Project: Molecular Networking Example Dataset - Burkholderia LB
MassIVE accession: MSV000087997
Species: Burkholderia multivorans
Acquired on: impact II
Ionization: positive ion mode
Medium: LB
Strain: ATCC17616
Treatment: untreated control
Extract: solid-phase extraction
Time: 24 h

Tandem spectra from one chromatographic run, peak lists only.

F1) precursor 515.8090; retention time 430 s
70.0648 : 58, 110.0711 : 31, 183.1495 : 9, 223.1554 : 10, 229.1551 : 100, 324.1756 : 4, 348.2035 : 7, 450.2625 : 5, 479.2451 : 5, 515.8099 : 73

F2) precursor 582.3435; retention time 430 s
70.0646 : 17, 127.0869 : 4, 147.0766 : 19, 183.1491 : 11, 211.1451 : 13, 244.1295 : 100, 310.2143 : 6, 360.1922 : 2, 440.2508 : 5, 553.3350 : 11, 582.3458 : 8

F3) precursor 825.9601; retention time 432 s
70.0648 : 8, 199.1084 : 10, 227.1030 : 30, 230.1142 : 25, 244.1300 : 5, 296.1976 : 18, 331.1616 : 20, 344.1823 : 100, 395.2673 : 8, 430.2303 : 7, 455.2661 : 5, 472.2961 : 4, 496.3144 : 6, 583.3265 : 19, 626.3505 : 13, 725.4203 : 53, 823.4303 : 6

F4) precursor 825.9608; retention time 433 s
70.0647 : 7, 199.1077 : 10, 227.1028 : 33, 229.1189 : 10, 230.1138 : 27, 245.1177 : 6, 296.1974 : 17, 331.1614 : 19, 344.1823 : 100, 395.2667 : 12, 397.2442 : 7, 455.2649 : 9, 496.3137 : 5, 583.3247 : 24, 626.3513 : 12, 707.4089 : 7, 725.4191 : 63

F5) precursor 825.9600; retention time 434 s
70.0642 : 9, 199.1081 : 14, 227.1030 : 32, 230.1139 : 26, 296.1981 : 18, 298.1767 : 6, 331.1609 : 16, 344.1820 : 100, 395.2650 : 9, 455.2650 : 9, 583.3245 : 24, 626.3505 : 11, 725.4182 : 56, 825.9564 : 97

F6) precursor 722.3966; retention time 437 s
70.0647 : 10, 171.1128 : 15, 197.1283 : 13, 199.1078 : 18, 211.1451 : 4, 227.1033 : 6, 229.1546 : 11, 296.1982 : 10, 298.1757 : 32, 344.1820 : 12, 369.2511 : 5, 397.2444 : 17, 722.3950 : 100

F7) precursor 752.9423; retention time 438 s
70.0645 : 5, 72.0802 : 2, 126.0551 : 2, 195.1129 : 2, 211.1444 : 3, 263.1389 : 26, 296.1972 : 1, 308.1962 : 2, 360.1915 : 100, 361.1950 : 22, 409.2452 : 1, 459.2601 : 4, 537.3021 : 1, 638.3523 : 1, 751.4358 : 2, 752.9404 : 12

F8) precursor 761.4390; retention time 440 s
70.0647 : 29, 183.1497 : 37, 211.1442 : 33, 230.1137 : 60, 263.1396 : 33, 308.1974 : 9, 360.1923 : 100, 527.2845 : 6, 707.3905 : 32

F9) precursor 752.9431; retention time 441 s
70.0645 : 4, 72.0803 : 2, 126.0547 : 2, 183.1493 : 2, 195.1124 : 2, 197.1291 : 2, 211.1441 : 2, 263.1389 : 26, 308.1973 : 2, 360.1918 : 100, 409.2431 : 1, 459.2596 : 4, 638.3508 : 1, 751.4352 : 2, 752.9409 : 12

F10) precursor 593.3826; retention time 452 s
70.0647 : 19, 147.0766 : 17, 157.0979 : 3, 183.1492 : 14, 211.1440 : 22, 229.1550 : 43, 244.1295 : 100, 254.1503 : 10, 310.2119 : 9, 367.2342 : 6, 439.2914 : 11, 520.3489 : 4, 593.3835 : 15

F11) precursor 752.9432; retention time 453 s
70.0646 : 9, 126.0550 : 2, 183.1489 : 3, 211.1444 : 6, 229.1536 : 4, 263.1388 : 31, 308.1974 : 2, 360.1917 : 100, 459.2621 : 2, 670.6901 : 2, 672.6981 : 2, 752.9420 : 15

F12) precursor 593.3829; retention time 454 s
70.0645 : 18, 86.0959 : 4, 147.0763 : 18, 183.1491 : 12, 211.1439 : 21, 229.1545 : 24, 244.1292 : 100, 254.1497 : 7, 310.2127 : 10, 324.2285 : 5, 395.3014 : 2, 421.2822 : 3, 439.2915 : 6, 520.3490 : 3, 593.3824 : 14

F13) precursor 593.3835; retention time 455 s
70.0646 : 14, 86.0961 : 3, 147.0764 : 18, 183.1496 : 9, 211.1438 : 18, 229.1548 : 10, 244.1292 : 100, 254.1501 : 3, 310.2122 : 10, 324.2289 : 3, 378.2735 : 1, 395.3020 : 1, 421.2810 : 3, 423.2963 : 4, 440.2520 : 2, 520.3486 : 2, 593.3836 : 16

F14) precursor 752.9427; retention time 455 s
70.0646 : 11, 195.1121 : 4, 229.1546 : 6, 263.1390 : 30, 360.1919 : 100, 459.2582 : 4, 671.0261 : 4

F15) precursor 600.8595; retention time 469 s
70.0647 : 33, 110.0713 : 11, 155.0823 : 27, 183.1492 : 9, 215.1394 : 4, 229.1551 : 83, 348.2021 : 9, 461.2891 : 5, 600.8595 : 100

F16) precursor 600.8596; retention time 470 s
70.0645 : 35, 110.0711 : 12, 155.0811 : 21, 229.1547 : 74, 251.1514 : 8, 348.2034 : 7, 600.8596 : 100

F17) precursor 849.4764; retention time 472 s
70.0643 : 11, 169.1340 : 11, 197.1286 : 9, 211.1457 : 5, 227.1030 : 12, 296.1959 : 8, 344.1826 : 37, 566.3296 : 14, 799.4645 : 5, 849.4730 : 100

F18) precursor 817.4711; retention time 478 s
70.0642 : 14, 183.1501 : 8, 230.1135 : 100, 365.2165 : 6, 817.4683 : 38

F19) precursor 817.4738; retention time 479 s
70.0646 : 11, 183.1503 : 10, 230.1141 : 100, 337.2254 : 5

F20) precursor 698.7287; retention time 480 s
70.0649 : 49, 126.0546 : 5, 155.0813 : 12, 183.1492 : 22, 211.1442 : 17, 229.1547 : 32, 286.1767 : 7, 344.1829 : 34, 383.2303 : 17, 474.7453 : 47, 523.8155 : 11, 524.3153 : 7, 573.3503 : 39, 698.7280 : 100

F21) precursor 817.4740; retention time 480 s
70.0644 : 13, 183.1493 : 7, 230.1138 : 100, 337.2236 : 8, 594.3248 : 5, 817.4681 : 35

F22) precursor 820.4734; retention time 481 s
70.0649 : 18, 183.1491 : 14, 230.1138 : 100, 245.1135 : 4, 337.2225 : 7, 473.2770 : 8, 764.4353 : 8, 817.9703 : 35, 820.4733 : 42

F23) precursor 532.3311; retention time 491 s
70.0647 : 43, 120.0810 : 6, 183.1490 : 20, 229.1544 : 100, 532.3269 : 13

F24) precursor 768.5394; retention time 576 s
376.2592 : 46, 393.2859 : 16, 398.2409 : 100, 404.2385 : 2, 582.8574 : 3

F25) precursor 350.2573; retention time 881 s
85.1017 : 13, 112.0278 : 46, 131.0010 : 95, 295.1943 : 62, 313.2057 : 40, 350.2565 : 100

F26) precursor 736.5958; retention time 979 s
245.1574 : 4, 378.2888 : 27, 381.2966 : 100, 557.4412 : 15, 563.5028 : 1

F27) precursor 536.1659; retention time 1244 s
73.0467 : 33, 147.0662 : 56, 149.0454 : 44, 207.0336 : 9, 221.0856 : 14, 223.0651 : 7, 225.0438 : 11, 239.0949 : 6, 281.0521 : 100, 299.0629 : 71, 326.9673 : 17, 341.0190 : 6, 344.9779 : 12, 359.0302 : 5, 415.0382 : 8, 503.1086 : 27, 519.1408 : 16, 536.1678 : 14

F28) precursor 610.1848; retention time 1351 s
73.0465 : 88, 147.0660 : 43, 149.0452 : 37, 167.0559 : 6, 221.0850 : 64, 239.0954 : 30, 266.9993 : 56, 281.0520 : 47, 285.0107 : 44, 299.0627 : 34, 326.9661 : 9, 355.0707 : 100, 400.9863 : 18, 418.9968 : 9, 577.1321 : 5, 610.1843 : 75
